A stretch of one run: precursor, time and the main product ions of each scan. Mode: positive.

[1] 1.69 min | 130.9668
86.0932 7
88.0260 34
99.0119 38
109.0394 51
110.0234 43
113.9650 100
118.0229 36
120.0465 46

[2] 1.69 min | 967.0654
229.9186 45
248.9214 34
299.9234 30
385.0122 35
413.9329 20
433.9593 37
474.9461 27
498.7933 30
535.0913 31
548.9432 28
566.9364 17
615.1497 34
677.9431 27
679.1384 34
744.5449 25
757.9431 22
789.9871 25
790.9968 25
851.7664 25
865.3558 27
880.2143 24
900.8050 29
910.3047 20
919.7156 26
922.0148 100
923.0076 60
924.0010 24
925.3128 17

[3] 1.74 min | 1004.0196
237.1089 20
280.9937 29
437.9108 32
490.1822 25
577.0778 18
675.9355 20
734.7646 11
751.0630 23
837.9738 21
847.2992 11
943.9952 100
944.5511 21
944.9755 22
945.9813 9
947.5228 7
948.9981 6
949.0532 11
957.2036 6

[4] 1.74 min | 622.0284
243.9533 58
289.9684 24
290.9339 38
337.8632 24
359.1780 38
366.8440 38
386.9690 21
412.9628 45
467.1585 26
489.1220 42
491.9399 47
521.9250 33
536.9047 21
559.2145 24
576.9297 29
578.8891 31
622.0258 100

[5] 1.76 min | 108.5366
87.0050 26
98.5122 100
98.9071 8

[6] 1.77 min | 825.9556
241.9330 81
265.8965 52
336.8882 56
337.9179 85
356.7708 78
359.0046 39
393.1211 91
429.9558 78
447.9181 76
456.8055 78
471.9270 65
581.9233 63
591.9380 87
674.6490 67
681.6689 57
693.9416 56
695.9487 48
708.0260 96
730.9650 100
742.3658 65
752.7091 46
782.9440 72
805.9728 63
824.0082 54

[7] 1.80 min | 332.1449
83.0856 30
125.0328 30
149.0589 100
150.0632 32
159.0935 57
176.1073 37
186.1663 8
191.9665 23
266.9023 32
286.1085 23
297.2714 21

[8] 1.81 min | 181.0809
115.0358 37
123.0402 41
131.9753 64
141.9592 85
143.9939 8
144.1132 14
144.9856 48
146.9792 14
150.0925 61
159.9707 100
159.9899 45
162.0028 35
163.0342 28
163.9417 34

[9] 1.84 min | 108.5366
82.2001 39
97.5123 35
98.5141 100

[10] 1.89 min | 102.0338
88.0234 75
94.0454 100
99.0059 48
100.0332 92

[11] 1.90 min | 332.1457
105.0331 33
133.0188 40
136.0764 27
149.0131 30
149.0603 100
150.0657 47
218.0458 19
228.9280 18
229.0393 36
241.9547 23
291.9011 20
312.1820 12
330.2079 32

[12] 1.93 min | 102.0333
79.0197 100
87.9831 93
88.0222 77

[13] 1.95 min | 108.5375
89.9594 23
97.5142 32
98.5116 100
99.0059 27
99.3484 12
100.2859 21
105.2083 17

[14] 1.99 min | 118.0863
110.9094 31
118.0865 100

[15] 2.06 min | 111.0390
79.0461 17
87.0012 72
88.0240 53
90.1197 68
97.0064 73
97.0279 83
99.0155 100
109.0185 50

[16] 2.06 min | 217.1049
99.0479 100
116.1064 57
144.0835 69
147.9858 69
155.1118 55
166.0687 99
181.0831 36
183.1010 59
184.0997 61
194.9387 47
201.0952 59
207.0535 72
207.0993 68

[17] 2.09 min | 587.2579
123.0445 36
129.0659 38
166.0149 26
183.0455 33
184.0241 34
199.0121 32
203.0341 37
205.0360 32
214.0222 27
215.0355 38
219.0625 27
233.0367 27
240.0626 35
245.0783 38
268.0954 27
286.1016 37
298.0532 27
313.1118 70
313.1625 28
314.1236 26
315.0756 30
329.1180 27
373.0968 100
415.1387 33
504.0769 28
543.2797 30
550.1544 30
587.2596 67

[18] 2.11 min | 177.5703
84.0415 15
84.1180 33
101.0597 49
128.9485 57
156.0356 48
157.0564 57
159.9773 50
161.0552 47
165.0583 56
166.0676 100
174.9431 22
175.0711 66

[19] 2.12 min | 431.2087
109.0746 13
111.0796 24
112.0890 18
128.1102 14
129.0637 13
130.0570 17
145.0669 13
160.0250 13
183.0469 17
197.8640 17
201.0589 16
203.0341 13
219.0694 17
227.0158 12
251.0711 12
257.1504 100
269.0793 12
270.0945 15
275.1607 41
276.1253 14
286.1084 16
313.0992 12
329.1105 18
330.8690 16
332.0706 13
348.0084 15
371.1205 11
415.1243 15

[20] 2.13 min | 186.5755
128.9486 19
153.9874 37
165.0431 49
165.9715 35
166.0650 100
167.1054 33
169.0789 43
171.0968 33
175.0300 33
175.0642 40

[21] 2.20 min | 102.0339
79.0167 100
84.9607 17
88.0180 32
97.9249 31

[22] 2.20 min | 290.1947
85.0376 100
85.9512 41
139.0373 58
145.0885 25
145.1412 11
156.1112 61
201.1295 80
202.8954 57
215.0180 64
219.0331 53
220.9408 68
231.0533 49
243.0411 58
250.9484 24

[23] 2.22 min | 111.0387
87.0022 87
99.0130 82
99.1306 24
105.0168 100
108.0184 79

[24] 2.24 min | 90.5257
79.0179 59
88.0241 100

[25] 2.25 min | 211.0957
99.0435 46
143.9988 43
162.0029 40
169.1004 30
175.0946 100
175.1142 14
189.0526 75
192.9456 61
195.1286 35

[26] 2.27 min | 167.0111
84.9571 51
130.9656 43
149.0762 23
151.0976 100
155.0327 72
162.0134 41

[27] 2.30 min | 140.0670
84.9571 88
102.9693 88
103.9784 71
107.0248 100
120.9806 77
125.9860 99
140.0678 56

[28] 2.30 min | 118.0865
116.9714 12
117.0509 11
118.0851 100
118.1180 21

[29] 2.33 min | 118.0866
116.9638 27
117.1455 20
118.0877 100
118.4336 7

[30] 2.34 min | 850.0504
227.9334 18
245.0038 16
245.9631 22
287.9339 13
293.0195 18
313.0536 19
317.9370 15
339.1944 14
359.9494 18
393.1053 19
441.9969 17
442.8625 18
501.1397 16
523.1882 14
555.3426 18
592.9734 15
664.0805 13
680.3718 13
684.6408 14
760.1282 13
775.8012 13
792.8428 18
802.3928 16
808.0005 100
808.9901 22
809.0367 31
810.0110 13
810.1713 13

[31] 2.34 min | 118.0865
79.4568 15
107.5168 17
118.0877 100

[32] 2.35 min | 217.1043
131.0861 32
155.1391 25
159.0409 48
193.0063 39
195.0304 40
200.1046 31
204.9593 23
217.1063 100

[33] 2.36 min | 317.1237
86.0951 53
99.1187 34
124.0500 46
131.0930 40
133.0440 38
149.0617 41
166.0612 36
179.0625 37
181.0458 35
184.0719 42
185.0776 50
192.0791 36
194.0462 38
197.0847 100
198.0907 54
209.0898 36
221.0798 47
233.0461 34
234.1916 39
235.0990 36
237.0661 39
248.0879 52
255.1163 46
263.0883 48
264.1006 45
269.0307 46
281.0968 77
301.1573 34

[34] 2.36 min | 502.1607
78.9755 34
134.9979 23
178.0729 35
192.0382 34
207.0566 24
215.0473 29
264.0230 26
267.1234 22
289.1125 24
301.0814 22
303.0819 25
310.1972 29
315.0336 23
318.1995 20
349.0814 19
372.6581 16
373.1226 23
387.6654 25
397.1400 24
422.0003 20
443.2853 24
453.1377 22
476.2946 27
496.6735 13
497.2629 8
499.9174 24
502.1568 100

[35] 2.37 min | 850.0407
175.9939 27
187.0734 32
243.9409 21
266.9252 23
299.9269 28
313.0010 23
317.9371 27
319.9430 21
358.3346 26
388.9895 33
451.9536 21
503.1584 19
563.9631 18
569.0164 26
582.6931 28
621.6010 36
636.1076 24
693.9888 19
704.1066 23
710.7052 18
711.5482 31
712.8479 24
716.0042 22
733.1381 26
787.0992 18
808.0026 100
808.0850 27
809.0220 34

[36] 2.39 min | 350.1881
101.0718 27
130.0526 25
133.0876 19
151.0365 27
151.0927 15
161.0428 21
173.1154 28
186.0850 22
218.0634 22
253.1547 26
266.1236 31
281.1037 28
297.9060 27
310.1272 22
312.1540 22
333.0026 29
334.1609 28
338.8907 18
340.1545 34
350.1857 100

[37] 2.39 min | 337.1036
120.9937 28
197.1378 25
237.0355 15
300.0544 26
300.2679 17
313.2015 18
319.1648 15
319.2891 19
337.1003 100

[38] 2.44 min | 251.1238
127.1132 39
141.1008 20
170.0842 29
173.0500 51
234.9497 35
241.0279 49
246.0038 25
251.1219 100

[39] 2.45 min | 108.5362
96.0105 47
98.5108 100
104.0169 48

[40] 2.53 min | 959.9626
227.1089 32
257.1334 33
284.2489 27
291.0899 39
319.1790 30
331.1577 21
333.1623 26
397.0885 33
401.8405 24
451.2312 39
492.1913 18
507.9949 16
584.9459 18
699.1359 18
743.2492 18
760.1561 23
773.3009 32
826.9843 24
833.0150 16
835.4495 36
852.7822 24
861.7516 21
889.8663 19
901.8438 19
945.2662 22
950.4991 26
958.0280 24
959.9614 100

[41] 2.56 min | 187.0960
118.9621 42
123.0805 79
142.0943 43
151.0707 35
171.0968 43
181.1260 50
187.0938 100

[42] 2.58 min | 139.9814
84.9611 100
103.9297 12
109.0083 45
120.9791 56
123.0866 29
139.9815 82

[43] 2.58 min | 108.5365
89.9588 76
95.0293 100
98.0076 16

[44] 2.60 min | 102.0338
90.9104 28
97.0261 100
100.0373 97

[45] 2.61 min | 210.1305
133.0876 48
168.0474 36
175.0952 100
187.1986 62

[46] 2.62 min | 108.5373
81.0668 31
98.5128 100
100.1944 29

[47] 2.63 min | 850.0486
175.9834 52
185.9549 47
224.9749 29
232.9247 32
235.9716 50
259.0880 57
273.0694 27
317.9301 50
328.9629 36
337.9436 38
356.8760 36
383.0606 32
386.9221 38
404.0752 44
523.9481 38
533.0425 36
541.1278 27
557.1714 41
590.9858 38
593.0657 32
624.7623 32
634.0236 36
650.8678 29
700.0350 28
807.9993 100
809.0348 41
809.1252 53
850.0453 86

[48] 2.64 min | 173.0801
84.9589 47
86.0674 100
114.0975 74
127.0751 90
129.0458 60
131.9777 74
146.0264 96
148.9743 67
155.0708 84
155.0946 73
156.0989 69

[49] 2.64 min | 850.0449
227.9276 32
281.0538 27
307.0611 37
315.9306 47
342.9136 26
366.9888 33
392.1444 30
410.1842 33
421.1024 31
432.9207 23
481.8947 31
520.9946 29
560.0941 25
564.9788 24
598.2037 39
606.2043 44
607.1346 32
638.0245 24
662.8768 35
671.2045 23
676.8922 35
690.6362 51
742.9730 39
744.7405 28
807.8253 24
808.0032 100
809.0046 55
850.0507 53

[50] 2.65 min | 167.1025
84.9598 68
108.0205 41
138.1224 10
144.0047 33
145.0432 30
151.0952 100
162.0029 20

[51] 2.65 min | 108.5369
87.0087 76
88.0223 68
90.0726 30
90.9502 64
96.0066 62
98.0214 100

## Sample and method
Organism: Homo sapiens
MS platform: maXis
Time: week 1.5
Material: skin swab, Armpit
Treatment: no beauty products
Clinical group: healthy
Method: C18 positive ESI, maXis Q-TOF
Project: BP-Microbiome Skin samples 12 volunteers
